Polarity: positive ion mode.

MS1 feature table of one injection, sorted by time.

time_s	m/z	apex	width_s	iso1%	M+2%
753	133.975	4.5e1	7	-	-
754	149.934	9.0e1	81	-	-
754	605.102	6.9e1	21	-	-
755	337.266	6.4e1	4	-	-
755	219.993	4.8e1	22	-	-
756	640.292	9.0e1	18	-	-
756	243.885	6.9e1	4	-	-
757	140.990	8.3e1	6	-	-
757	337.272	7.5e1	15	-	-
757	686.303	7.0e1	15	-	-
757	243.211	5.7e1	11	-	-
757	223.988	4.5e1	11	-	-
758	478.302	4.4e1	3	-	-
759	430.246	1.5e2	38	-	-
759	485.203	7.0e1	6	-	-
759	687.296	5.6e1	10	-	-
759	269.178	4.6e1	7	-	-
759	243.890	6.6e1	3	-	-
760	875.492	5.1e1	6	-	-
760	469.236	1.7e2	37	30	-
760	894.515	1.1e2	7	-	-
761	950.431	1.1e2	35	-	-
761	205.086	5.6e1	4	-	-
761	294.249	4.5e1	6	-	-
761	309.205	5.3e1	3	-	-
761	169.027	4.4e1	10	-	-
761	403.198	4.3e1	7	-	-
762	952.425	5.4e1	11	-	-
762	449.257	5.1e1	20	-	-
762	504.176	2.0e2	25	-	-
762	381.087	4.3e1	6	-	-
763	603.099	9.5e1	18	-	-
763	583.207	7.0e1	17	-	-
763	673.292	7.8e1	14	-	-
763	133.978	5.2e1	14	-	-
764	410.279	8.1e1	13	-	-
764	672.278	5.6e1	6	-	-
764	243.214	4.5e1	7	-	-
766	689.287	5.1e1	6	-	-
766	671.284	7.1e1	6	-	-
767	743.481	5.9e1	18	-	-
767	766.529	4.4e1	15	-	-
768	722.512	5.8e1	10	-	-
769	138.981	1.3e2	91	-	-
769	655.284	7.8e1	23	60	-
769	686.296	4.7e1	14	-	-
770	408.267	1.4e2	29	-	-
770	140.995	9.0e1	14	-	-
770	722.504	5.5e1	8	-	-
770	635.440	4.6e1	4	-	-
771	407.260	5.8e1	11	-	-
771	634.453	1.2e2	26	-	-
771	678.488	6.9e1	13	-	-
771	639.415	5.1e1	5	-	-
771	683.441	4.7e1	8	50	-
772	245.883	4.4e1	9	-	-
772	617.431	4.6e1	19	-	-
774	591.429	4.7e1	8	-	-
775	655.302	1.1e2	13	-	-
775	573.405	4.4e1	6	45	-
775	671.282	4.4e1	4	-	-
776	637.272	8.5e1	9	-	-
776	595.388	6.3e1	9	37	-
776	311.262	5.3e1	9	-	-
776	571.474	5.2e1	5	51	-
777	139.989	6.7e1	63	-	-
777	546.406	1.2e2	24	-	-
777	529.373	7.5e1	5	-	-
777	639.294	4.8e1	4	-	-
778	551.362	9.0e1	23	-	-
778	186.981	6.2e1	5	-	-
778	656.298	7.7e1	7	-	-
779	722.515	5.1e1	10	-	-
780	502.376	9.2e1	7	36	-
780	177.056	6.6e1	37	-	-
780	766.531	4.7e1	6	-	-
781	112.017	1.9e2	7	-	-
781	111.520	5.6e1	8	-	-
781	638.272	4.7e1	12	-	-
781	656.289	5.7e1	5	-	-
781	419.279	5.2e1	22	-	-
781	486.366	4.5e1	4	-	-
782	502.379	1.1e2	18	31	-
782	640.294	8.8e1	4	-	-
782	311.261	5.9e1	11	-	-
783	637.267	6.6e1	3	-	-
783	673.294	8.1e1	16	-	-
784	590.432	1.1e2	23	-	-
784	678.484	6.8e1	8	57	-
784	458.352	6.2e1	24	-	-
784	245.885	4.9e1	9	-	-
784	407.265	4.8e1	13	-	-
784	243.886	1.0e2	27	-	-
784	595.393	6.9e1	10	-	-
785	485.354	4.3e1	12	-	-
785	657.306	8.9e1	4	-	-
785	591.439	5.0e1	11	-	-
786	689.296	5.4e1	19	-	-
786	591.429	4.7e1	6	-	-
786	140.996	7.3e1	10	-	-
786	674.290	4.5e1	8	-	-
787	140.990	1.1e2	7	-	-
787	622.283	4.9e1	3	-	-
787	186.983	5.0e1	18	-	-
788	571.478	5.7e1	9	-	-
788	529.382	5.6e1	8	-	-
789	624.289	6.3e1	8	-	-
789	407.260	4.3e1	4	-	-
789	409.273	7.0e1	3	-	-
789	595.398	6.2e1	8	-	-
790	485.360	4.6e1	6	-	-
791	547.406	6.0e1	9	-	-
792	623.273	2.0e2	9	39	-
792	353.272	9.8e1	19	-	-
792	675.288	5.8e1	20	-	-
792	177.054	5.2e1	4	-	-
792	133.977	5.2e1	8	-	-
793	507.334	1.2e2	25	-	-
793	546.410	1.0e2	5	-	-
793	408.264	6.1e1	10	-	-
793	623.284	1.7e2	10	-	-
793	571.472	5.7e1	3	-	-
794	463.307	9.6e1	23	44	-
794	441.327	4.4e1	13	-	-
795	409.273	7.9e1	5	36	-
795	407.256	4.6e1	6	-	-
795	140.990	1.0e2	4	-	-
795	641.298	9.4e1	29	-	-
795	245.884	5.9e1	19	19	-
796	672.284	7.7e1	20	-	-
796	149.025	8.1e1	88	-	-
797	621.280	1.1e2	21	-	-
797	622.275	9.7e1	21	-	-
797	658.307	9.0e1	10	-	-
797	653.275	4.8e1	5	-	-
797	640.292	2.1e2	22	-	-
797	392.273	9.3e1	18	-	-
797	393.281	5.7e1	7	-	-
797	654.279	5.6e1	10	-	-
798	637.273	1.5e2	17	-	-
798	638.280	1.3e2	21	-	-
798	669.272	4.3e1	7	-	-
800	392.278	8.8e1	9	-	-
801	311.259	5.1e1	9	-	-
801	571.480	6.1e1	10	-	-
801	597.491	4.4e1	7	-	-
802	707.474	4.8e1	12	-	-
802	673.295	1.6e2	26	-	-
802	689.292	1.2e2	26	-	-
804	140.989	9.6e1	4	-	-
804	186.983	6.5e1	29	-	-
804	278.252	7.0e1	3	-	-
804	277.243	4.5e1	11	-	-
805	623.263	8.8e1	6	57	-
805	393.280	5.5e1	9	-	-
805	615.418	5.0e1	16	-	-
805	675.285	4.8e1	10	-	-
806	671.279	1.5e2	26	-	-
807	687.284	6.5e1	19	-	-
808	641.291	6.7e1	3	-	-
808	637.272	1.1e2	5	-	-
809	656.289	2.1e2	21	-	-
809	658.300	9.6e1	25	-	-
809	674.300	7.5e1	25	-	-
809	705.286	7.4e1	26	45	-
810	690.294	5.7e1	23	-	-
810	654.276	4.7e1	5	-	-
810	238.200	7.2e1	6	-	-
812	182.964	1.2e2	90	-	-
812	732.567	4.6e1	10	-	-
814	640.289	1.2e2	12	-	-
814	140.996	9.0e1	9	-	-
814	599.417	4.7e1	15	-	-
814	186.986	5.3e1	7	-	-
814	617.430	4.7e1	12	-	-
815	513.362	1.2e2	16	46	-
815	606.254	9.2e1	17	-	-
815	469.280	5.1e1	9	-	-
815	573.490	4.7e1	14	-	-
815	531.376	8.2e1	15	-	-
815	600.439	4.4e1	11	-	-
816	524.376	1.2e2	20	31	-
816	599.430	5.1e1	4	-	-
817	531.380	7.1e1	7	-	-
817	615.413	6.5e1	7	-	-
817	715.406	5.7e1	7	39	-
818	672.287	6.8e1	8	-	-
820	571.475	7.1e1	8	-	-
821	654.270	9.5e1	8	-	-
821	469.287	4.8e1	7	-	-
822	609.454	4.7e1	7	-	-
823	243.887	1.0e2	57	-	-
823	705.298	5.7e1	5	-	-
824	609.274	7.1e1	18	-	-
824	672.281	6.3e1	6	-	-
825	703.296	7.3e1	6	54	-
825	101.969	4.4e1	3	-	-
826	654.282	7.3e1	6	-	-
826	140.995	6.7e1	12	-	-
826	669.275	5.0e1	4	-	-
